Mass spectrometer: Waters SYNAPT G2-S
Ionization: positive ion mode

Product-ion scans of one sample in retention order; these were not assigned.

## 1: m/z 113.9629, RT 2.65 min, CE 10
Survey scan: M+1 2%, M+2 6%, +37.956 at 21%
mz 64.7692 abund 999 / mz 78.2468 abund 874
mz 90.3733 abund 999

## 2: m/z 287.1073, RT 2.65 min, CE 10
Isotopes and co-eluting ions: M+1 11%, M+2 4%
mz 68.9410 abund 320 / mz 131.0182 abund 261
mz 140.9599 abund 644 / mz 157.9767 abund 276
mz 231.2448 abund 230 / mz 247.8985 abund 291
mz 248.9815 abund 430 / mz 268.8824 abund 215
mz 284.2784 abund 276 / mz 287.1059 abund 999

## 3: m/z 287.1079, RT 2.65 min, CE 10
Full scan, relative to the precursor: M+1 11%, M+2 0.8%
mz 72.9412 abund 530 / mz 81.1111 abund 185
mz 118.0843 abund 185 / mz 120.8692 abund 173
mz 166.8143 abund 456 / mz 171.9716 abund 185
mz 204.9906 abund 308 / mz 207.9597 abund 247
mz 224.0034 abund 185 / mz 250.8754 abund 469
mz 270.8960 abund 185 / mz 287.1065 abund 999

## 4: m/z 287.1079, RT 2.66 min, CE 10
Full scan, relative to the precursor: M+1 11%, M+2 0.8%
mz 67.0776 abund 304 / mz 75.9661 abund 304
mz 93.0493 abund 326 / mz 100.9740 abund 348
mz 229.8712 abund 977 / mz 287.1069 abund 999

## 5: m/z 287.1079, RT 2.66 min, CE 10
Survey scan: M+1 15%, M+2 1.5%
mz 57.0115 abund 417 / mz 113.0337 abund 468
mz 121.0267 abund 227 / mz 188.8624 abund 202
mz 201.8828 abund 379 / mz 219.8925 abund 214
mz 229.8728 abund 177 / mz 247.0136 abund 329
mz 247.8812 abund 253 / mz 287.1077 abund 999

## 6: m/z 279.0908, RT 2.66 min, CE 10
mz 172.8604 abund 434 / mz 173.0483 abund 447
mz 174.1809 abund 223 / mz 201.0422 abund 447
mz 211.9204 abund 526 / mz 239.9071 abund 184
mz 279.0874 abund 999

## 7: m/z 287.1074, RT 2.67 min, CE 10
mz 76.0223 abund 118 / mz 95.0622 abund 294
mz 117.0473 abund 151 / mz 174.9642 abund 437
mz 182.0322 abund 126 / mz 215.0613 abund 277
mz 287.1103 abund 999

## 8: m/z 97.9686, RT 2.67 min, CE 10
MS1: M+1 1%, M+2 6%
mz 57.2525 abund 932 / mz 69.6570 abund 932
mz 74.2341 abund 999 / mz 78.9035 abund 932
mz 80.8675 abund 932 / mz 86.2700 abund 932
mz 96.1294 abund 999 / mz 96.4257 abund 932

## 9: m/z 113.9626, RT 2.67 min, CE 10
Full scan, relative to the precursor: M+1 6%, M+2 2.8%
mz 62.1492 abund 874 / mz 97.5988 abund 999
mz 104.9836 abund 874 / mz 105.1885 abund 874
mz 107.5494 abund 937

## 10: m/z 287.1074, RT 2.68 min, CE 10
mz 64.9672 abund 400 / mz 82.9847 abund 375
mz 84.9587 abund 524 / mz 98.9745 abund 674
mz 188.8525 abund 899 / mz 200.8966 abund 599
mz 201.8843 abund 400 / mz 206.0094 abund 874
mz 230.8228 abund 999 / mz 287.1101 abund 558

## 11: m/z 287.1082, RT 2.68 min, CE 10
mz 79.0058 abund 278 / mz 80.9983 abund 259
mz 83.0468 abund 308 / mz 83.0610 abund 278
mz 111.8795 abund 999 / mz 128.9044 abund 703
mz 128.9988 abund 259 / mz 147.0822 abund 592
mz 156.8868 abund 296 / mz 157.8132 abund 423
mz 165.1888 abund 314 / mz 190.1139 abund 259
mz 220.1121 abund 351 / mz 242.9404 abund 906
mz 285.0676 abund 278

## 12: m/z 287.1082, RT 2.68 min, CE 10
mz 67.9269 abund 424 / mz 83.9014 abund 424
mz 84.0496 abund 424 / mz 104.0923 abund 454
mz 113.0376 abund 454 / mz 123.8454 abund 454
mz 154.9774 abund 999 / mz 155.1996 abund 757
mz 212.9578 abund 424 / mz 241.1826 abund 454
mz 249.0091 abund 847 / mz 254.9397 abund 908
mz 270.1435 abund 545 / mz 283.8327 abund 424

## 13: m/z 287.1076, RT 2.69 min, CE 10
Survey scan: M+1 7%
mz 78.0166 abund 297 / mz 93.1231 abund 234
mz 108.1032 abund 390 / mz 152.0790 abund 328
mz 175.1346 abund 406 / mz 212.9610 abund 406
mz 258.8312 abund 234 / mz 287.1083 abund 999

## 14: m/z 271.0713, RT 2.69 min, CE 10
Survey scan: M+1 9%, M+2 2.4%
mz 141.9189 abund 491 / mz 141.9612 abund 280
mz 152.0683 abund 333 / mz 157.1451 abund 999
mz 171.8117 abund 245 / mz 175.0827 abund 350
mz 178.9440 abund 245 / mz 185.9039 abund 789
mz 220.0740 abund 421 / mz 232.8096 abund 245
mz 237.0904 abund 350 / mz 271.0715 abund 526

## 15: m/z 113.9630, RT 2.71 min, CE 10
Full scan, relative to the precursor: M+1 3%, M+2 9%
mz 62.5081 abund 999 / mz 66.8469 abund 999
mz 73.1311 abund 999

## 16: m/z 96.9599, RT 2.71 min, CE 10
mz 56.8439 abund 686 / mz 59.1161 abund 640
mz 80.5485 abund 999 / mz 81.9230 abund 686

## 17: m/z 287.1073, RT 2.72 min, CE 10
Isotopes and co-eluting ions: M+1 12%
mz 59.9491 abund 58 / mz 106.0870 abund 83
mz 129.9711 abund 129 / mz 136.9106 abund 253
mz 138.9633 abund 79 / mz 152.0224 abund 62
mz 164.8743 abund 83 / mz 168.9764 abund 62
mz 201.8847 abund 62 / mz 216.9404 abund 129
mz 220.9340 abund 82 / mz 234.1160 abund 66
mz 256.9044 abund 58 / mz 287.1077 abund 999

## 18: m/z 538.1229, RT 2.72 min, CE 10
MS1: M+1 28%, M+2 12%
mz 52.8990 abund 141 / mz 95.9695 abund 111
mz 130.0036 abund 118 / mz 159.9909 abund 259
mz 181.0565 abund 289 / mz 231.0453 abund 999
mz 232.0495 abund 244 / mz 233.0572 abund 178
mz 235.0563 abund 141 / mz 236.0217 abund 148
mz 244.0316 abund 178 / mz 262.0463 abund 185
mz 263.0177 abund 118 / mz 289.0285 abund 155
mz 290.0278 abund 303 / mz 306.0545 abund 126
mz 306.0676 abund 111 / mz 307.0579 abund 126
mz 316.1621 abund 148 / mz 331.6977 abund 148
mz 334.0462 abund 222 / mz 342.6726 abund 163
mz 398.2069 abund 370 / mz 409.0847 abund 148
mz 473.1973 abund 525 / mz 521.1445 abund 141
mz 525.4536 abund 311 / mz 538.1191 abund 703

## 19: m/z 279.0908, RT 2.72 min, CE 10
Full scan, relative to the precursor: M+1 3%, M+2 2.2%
mz 77.0317 abund 131 / mz 115.8622 abund 92
mz 132.9152 abund 99 / mz 174.0532 abund 145
mz 174.8625 abund 99 / mz 199.8622 abund 112
mz 200.0302 abund 171 / mz 201.0476 abund 263
mz 211.8876 abund 131 / mz 230.2903 abund 177
mz 279.0871 abund 999

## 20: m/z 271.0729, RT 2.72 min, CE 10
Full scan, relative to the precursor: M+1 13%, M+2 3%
mz 76.9850 abund 258 / mz 100.1346 abund 241
mz 116.0646 abund 241 / mz 134.0604 abund 551
mz 150.0296 abund 844 / mz 169.9658 abund 258
mz 185.9068 abund 323 / mz 195.8755 abund 999
mz 197.9658 abund 293 / mz 240.8102 abund 258
mz 271.0733 abund 448

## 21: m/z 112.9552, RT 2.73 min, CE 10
mz 55.2130 abund 874 / mz 62.8540 abund 919
mz 65.4127 abund 999 / mz 103.3997 abund 999
mz 104.7088 abund 999

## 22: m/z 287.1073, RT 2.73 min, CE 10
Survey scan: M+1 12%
mz 77.9127 abund 20 / mz 135.9792 abund 22
mz 153.9307 abund 22 / mz 160.0527 abund 34
mz 167.0130 abund 72 / mz 224.1550 abund 20
mz 287.1066 abund 999

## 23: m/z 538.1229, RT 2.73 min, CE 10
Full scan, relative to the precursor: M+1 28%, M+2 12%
mz 74.0404 abund 107 / mz 107.0567 abund 182
mz 174.9959 abund 145 / mz 177.9911 abund 232
mz 185.0337 abund 270 / mz 185.0548 abund 276
mz 200.0704 abund 182 / mz 202.1707 abund 94
mz 205.0633 abund 119 / mz 216.1106 abund 163
mz 231.0435 abund 686 / mz 253.7952 abund 94
mz 263.0323 abund 94 / mz 265.0328 abund 572
mz 288.0400 abund 101 / mz 289.0290 abund 616
mz 306.0547 abund 999 / mz 317.0282 abund 314
mz 330.9338 abund 113 / mz 334.0445 abund 283
mz 372.0721 abund 207 / mz 409.0775 abund 232
mz 410.0859 abund 293 / mz 422.3737 abund 258
mz 434.4440 abund 101 / mz 450.8090 abund 138
mz 473.9612 abund 138 / mz 492.9567 abund 270

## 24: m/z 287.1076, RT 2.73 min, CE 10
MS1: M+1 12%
mz 123.0232 abund 60 / mz 194.9383 abund 47
mz 214.8665 abund 64 / mz 229.8743 abund 74
mz 244.8936 abund 50 / mz 285.0873 abund 50
mz 287.1089 abund 999

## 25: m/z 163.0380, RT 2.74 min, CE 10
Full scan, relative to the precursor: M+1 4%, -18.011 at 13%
mz 79.0530 abund 228 / mz 82.1173 abund 152
mz 96.8791 abund 152 / mz 103.0554 abund 315
mz 117.8639 abund 217 / mz 120.0788 abund 999
mz 132.0798 abund 261

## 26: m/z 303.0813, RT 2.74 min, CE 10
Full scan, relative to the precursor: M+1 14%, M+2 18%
mz 109.9563 abund 454 / mz 113.9513 abund 454
mz 160.1513 abund 424 / mz 185.2206 abund 424
mz 204.8322 abund 605 / mz 211.0701 abund 726
mz 214.9819 abund 999 / mz 223.0929 abund 515
mz 268.8286 abund 666 / mz 303.0834 abund 787

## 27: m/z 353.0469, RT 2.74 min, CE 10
mz 79.8752 abund 451 / mz 91.9172 abund 548
mz 123.0450 abund 999 / mz 145.0235 abund 838
mz 161.0223 abund 516 / mz 178.8007 abund 580
mz 179.0303 abund 935 / mz 191.0541 abund 774
mz 203.0303 abund 677 / mz 294.8408 abund 548
mz 308.0513 abund 612

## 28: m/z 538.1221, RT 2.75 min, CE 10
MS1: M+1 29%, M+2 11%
mz 160.0006 abund 225 / mz 177.0324 abund 147
mz 179.0478 abund 313 / mz 231.0390 abund 323
mz 242.1174 abund 529 / mz 263.0110 abund 99
mz 263.0168 abund 309 / mz 293.3584 abund 147
mz 306.0554 abund 578 / mz 308.0922 abund 186
mz 317.0249 abund 999 / mz 334.0420 abund 151
mz 334.0501 abund 251 / mz 369.8704 abund 235
mz 375.4199 abund 137 / mz 401.1864 abund 274
mz 417.0456 abund 147 / mz 439.0014 abund 186
mz 508.6193 abund 137 / mz 523.1136 abund 539
mz 538.1202 abund 264

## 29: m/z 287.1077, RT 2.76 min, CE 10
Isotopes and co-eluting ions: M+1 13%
mz 78.0526 abund 179 / mz 89.9002 abund 192
mz 96.0421 abund 192 / mz 187.9505 abund 423
mz 202.9039 abund 423 / mz 216.9534 abund 295
mz 259.2722 abund 717 / mz 261.8035 abund 307
mz 287.1050 abund 999

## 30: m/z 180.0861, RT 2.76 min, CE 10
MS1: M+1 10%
mz 80.8917 abund 241 / mz 85.8867 abund 226
mz 97.9686 abund 306 / mz 99.9336 abund 725
mz 132.8963 abund 226 / mz 135.0426 abund 999

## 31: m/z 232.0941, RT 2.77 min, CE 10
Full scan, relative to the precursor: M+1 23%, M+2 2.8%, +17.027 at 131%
mz 66.0353 abund 306 / mz 104.9584 abund 999
mz 125.0641 abund 285 / mz 130.0833 abund 367
mz 130.8983 abund 591 / mz 134.0616 abund 367
mz 145.0560 abund 530 / mz 151.9059 abund 387
mz 173.2110 abund 285 / mz 178.0484 abund 999
mz 191.1114 abund 347 / mz 192.9297 abund 347
mz 232.0932 abund 754

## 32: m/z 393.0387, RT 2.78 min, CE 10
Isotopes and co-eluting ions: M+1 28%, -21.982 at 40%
mz 123.0013 abund 470 / mz 191.9141 abund 940
mz 203.8345 abund 999 / mz 233.0280 abund 588
mz 259.1476 abund 411 / mz 271.8495 abund 676
mz 312.8847 abund 500 / mz 336.8737 abund 500
mz 341.7565 abund 441 / mz 342.7435 abund 411

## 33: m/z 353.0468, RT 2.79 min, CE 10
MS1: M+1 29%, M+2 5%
mz 93.0331 abund 535 / mz 133.0262 abund 285
mz 150.0306 abund 446 / mz 161.0223 abund 518
mz 165.0143 abund 589 / mz 167.0336 abund 446
mz 180.0361 abund 518 / mz 198.1062 abund 285
mz 206.0558 abund 606 / mz 208.8367 abund 535
mz 215.0346 abund 268 / mz 221.0441 abund 999
mz 272.9127 abund 268

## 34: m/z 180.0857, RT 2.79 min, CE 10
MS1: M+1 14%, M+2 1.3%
mz 56.3622 abund 608 / mz 60.7169 abund 652
mz 66.5090 abund 652 / mz 66.5809 abund 608
mz 71.1409 abund 695 / mz 75.1654 abund 775
mz 95.5166 abund 782 / mz 100.8072 abund 608
mz 125.1768 abund 652 / mz 126.1871 abund 608
mz 140.9573 abund 912 / mz 143.4552 abund 608
mz 180.0835 abund 999

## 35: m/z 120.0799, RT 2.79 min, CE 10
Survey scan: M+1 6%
mz 54.1111 abund 608 / mz 61.2822 abund 608
mz 89.5358 abund 608 / mz 91.5849 abund 695
mz 93.0693 abund 999 / mz 107.0739 abund 912
mz 120.0836 abund 869

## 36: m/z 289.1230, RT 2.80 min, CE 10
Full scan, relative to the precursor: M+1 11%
mz 50.0669 abund 87 / mz 84.8871 abund 106
mz 98.8875 abund 91 / mz 110.9806 abund 99
mz 130.1243 abund 454 / mz 151.1182 abund 236
mz 160.1019 abund 93 / mz 176.0296 abund 174
mz 187.1891 abund 106 / mz 193.9098 abund 87
mz 206.7639 abund 87 / mz 231.8661 abund 211
mz 247.9225 abund 242 / mz 249.9247 abund 112
mz 261.8988 abund 186 / mz 264.8784 abund 168
mz 289.1216 abund 999

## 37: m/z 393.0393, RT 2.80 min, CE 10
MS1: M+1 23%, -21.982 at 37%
mz 85.9676 abund 513 / mz 130.8446 abund 405
mz 215.8985 abund 405 / mz 220.9664 abund 378
mz 260.9433 abund 378 / mz 312.7169 abund 513
mz 324.8792 abund 405 / mz 352.6725 abund 729
mz 367.2376 abund 864 / mz 393.0381 abund 999

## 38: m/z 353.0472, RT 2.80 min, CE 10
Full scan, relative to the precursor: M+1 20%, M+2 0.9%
mz 99.0529 abund 212 / mz 130.0027 abund 227
mz 134.0323 abund 999 / mz 149.0221 abund 318
mz 162.0296 abund 303 / mz 168.8724 abund 333
mz 179.0321 abund 515 / mz 187.8330 abund 333
mz 285.2086 abund 303 / mz 307.0370 abund 681
mz 308.3556 abund 212 / mz 326.0539 abund 333
mz 335.0375 abund 257

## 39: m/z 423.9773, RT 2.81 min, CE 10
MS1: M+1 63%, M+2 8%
mz 77.9185 abund 169 / mz 99.9893 abund 169
mz 163.8593 abund 169 / mz 181.8817 abund 205
mz 184.9991 abund 193 / mz 195.8711 abund 180
mz 229.1792 abund 999 / mz 232.9598 abund 470
mz 243.9779 abund 265 / mz 303.6972 abund 229
mz 336.7440 abund 193 / mz 367.8199 abund 241
mz 405.9631 abund 193

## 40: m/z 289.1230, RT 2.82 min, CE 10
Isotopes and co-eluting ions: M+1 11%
mz 99.0355 abund 70 / mz 151.9551 abund 74
mz 182.2273 abund 56 / mz 212.9642 abund 67
mz 215.2717 abund 67 / mz 230.9758 abund 49
mz 235.1993 abund 53 / mz 275.1703 abund 59
mz 289.1233 abund 999

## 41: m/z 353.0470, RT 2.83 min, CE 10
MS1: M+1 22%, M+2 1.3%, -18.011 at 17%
mz 74.0817 abund 179 / mz 85.9151 abund 192
mz 86.0881 abund 192 / mz 89.0351 abund 179
mz 100.9124 abund 191 / mz 105.0350 abund 192
mz 109.0285 abund 192 / mz 123.9484 abund 179
mz 125.9468 abund 205 / mz 134.0373 abund 359
mz 135.0445 abund 371 / mz 147.0438 abund 423
mz 162.0277 abund 333 / mz 175.0395 abund 384
mz 179.0296 abund 599 / mz 179.0338 abund 339
mz 198.8715 abund 333 / mz 203.0303 abund 333
mz 233.0430 abund 999 / mz 260.9115 abund 205
mz 269.8849 abund 192 / mz 273.7756 abund 192
mz 279.0428 abund 230 / mz 294.8313 abund 295
mz 295.8360 abund 384 / mz 311.9232 abund 423
mz 331.0809 abund 692 / mz 335.0413 abund 192

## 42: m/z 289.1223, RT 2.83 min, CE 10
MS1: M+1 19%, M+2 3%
mz 60.9576 abund 250 / mz 61.1448 abund 208
mz 80.7467 abund 999 / mz 98.8377 abund 194
mz 101.8359 abund 250 / mz 106.8774 abund 208
mz 117.8050 abund 208 / mz 123.6319 abund 208
mz 161.4608 abund 208 / mz 216.9899 abund 361
mz 261.3548 abund 194 / mz 265.3510 abund 208

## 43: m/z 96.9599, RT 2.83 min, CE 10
mz 58.0348 abund 894 / mz 68.6475 abund 782
mz 68.8486 abund 999 / mz 75.6513 abund 839
mz 77.5245 abund 782 / mz 85.1188 abund 839

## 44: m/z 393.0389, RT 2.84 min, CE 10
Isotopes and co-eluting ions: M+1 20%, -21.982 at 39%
mz 101.0398 abund 605 / mz 120.9774 abund 424
mz 134.0405 abund 999 / mz 164.7963 abund 484
mz 216.9774 abund 666 / mz 299.1683 abund 969
mz 319.7316 abund 454 / mz 330.1987 abund 636
mz 393.0340 abund 711 / mz 393.0423 abund 701

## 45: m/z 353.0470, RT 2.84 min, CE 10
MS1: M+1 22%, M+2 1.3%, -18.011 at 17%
mz 59.0011 abund 400 / mz 76.0956 abund 400
mz 150.0246 abund 856 / mz 154.8376 abund 514
mz 161.0227 abund 428 / mz 167.0369 abund 599
mz 189.0549 abund 999 / mz 199.0245 abund 913
mz 208.8336 abund 400 / mz 251.9615 abund 428
mz 252.3050 abund 400 / mz 252.8703 abund 628
mz 294.8428 abund 542 / mz 342.8669 abund 599

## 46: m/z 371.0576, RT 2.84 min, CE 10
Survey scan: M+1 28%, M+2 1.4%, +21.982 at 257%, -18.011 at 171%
mz 71.0135 abund 278 / mz 77.0363 abund 351
mz 89.0382 abund 327 / mz 105.0690 abund 943
mz 105.8520 abund 278 / mz 133.0262 abund 407
mz 145.0301 abund 518 / mz 161.0221 abund 426
mz 175.0370 abund 353 / mz 175.0416 abund 294
mz 177.0225 abund 370 / mz 179.0323 abund 666
mz 197.0435 abund 426 / mz 221.0515 abund 389
mz 233.0436 abund 278 / mz 237.8197 abund 259
mz 245.0473 abund 999 / mz 246.0433 abund 351
mz 255.7866 abund 259 / mz 261.0338 abund 740
mz 325.0531 abund 278 / mz 354.0407 abund 351

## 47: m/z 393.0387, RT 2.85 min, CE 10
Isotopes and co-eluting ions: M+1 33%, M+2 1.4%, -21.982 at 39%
mz 93.9437 abund 288 / mz 172.8889 abund 346
mz 183.1588 abund 288 / mz 189.0094 abund 845
mz 191.1126 abund 346 / mz 211.0708 abund 538
mz 221.0899 abund 480 / mz 233.0222 abund 999
mz 242.1027 abund 538 / mz 276.8839 abund 596
mz 319.8254 abund 307 / mz 320.8385 abund 538
mz 324.7924 abund 307 / mz 326.8897 abund 288
mz 331.9604 abund 365 / mz 365.0421 abund 519
mz 393.0384 abund 692

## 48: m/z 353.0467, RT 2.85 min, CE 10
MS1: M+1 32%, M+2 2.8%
mz 80.9835 abund 325 / mz 123.0402 abund 325
mz 133.0226 abund 349 / mz 150.0269 abund 604
mz 178.9790 abund 325 / mz 180.0333 abund 372
mz 188.8377 abund 999 / mz 193.0481 abund 395
mz 234.8347 abund 441 / mz 248.1366 abund 349
mz 249.8313 abund 349 / mz 255.9140 abund 511
mz 263.9922 abund 581 / mz 269.2665 abund 418
mz 277.8524 abund 349 / mz 279.0482 abund 372
mz 308.0481 abund 604 / mz 311.8866 abund 488

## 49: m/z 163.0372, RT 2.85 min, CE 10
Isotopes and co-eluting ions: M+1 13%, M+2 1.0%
mz 84.9572 abund 999 / mz 89.0387 abund 500
mz 129.8888 abund 468 / mz 145.0236 abund 656
mz 148.9178 abund 905 / mz 158.0522 abund 437

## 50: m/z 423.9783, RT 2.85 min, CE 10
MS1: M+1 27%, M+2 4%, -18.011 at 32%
mz 118.8747 abund 644 / mz 121.0267 abund 636
mz 177.1069 abund 577 / mz 182.9981 abund 999
mz 183.7841 abund 483 / mz 187.1274 abund 483
mz 200.9810 abund 612 / mz 202.1935 abund 451
mz 216.9539 abund 741 / mz 217.9710 abund 774
mz 229.9805 abund 483 / mz 233.2633 abund 483
mz 235.9915 abund 967 / mz 277.9596 abund 709
mz 330.7829 abund 451

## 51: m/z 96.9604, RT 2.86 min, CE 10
mz 63.7330 abund 874 / mz 68.4087 abund 874
mz 70.3033 abund 874 / mz 70.3839 abund 999
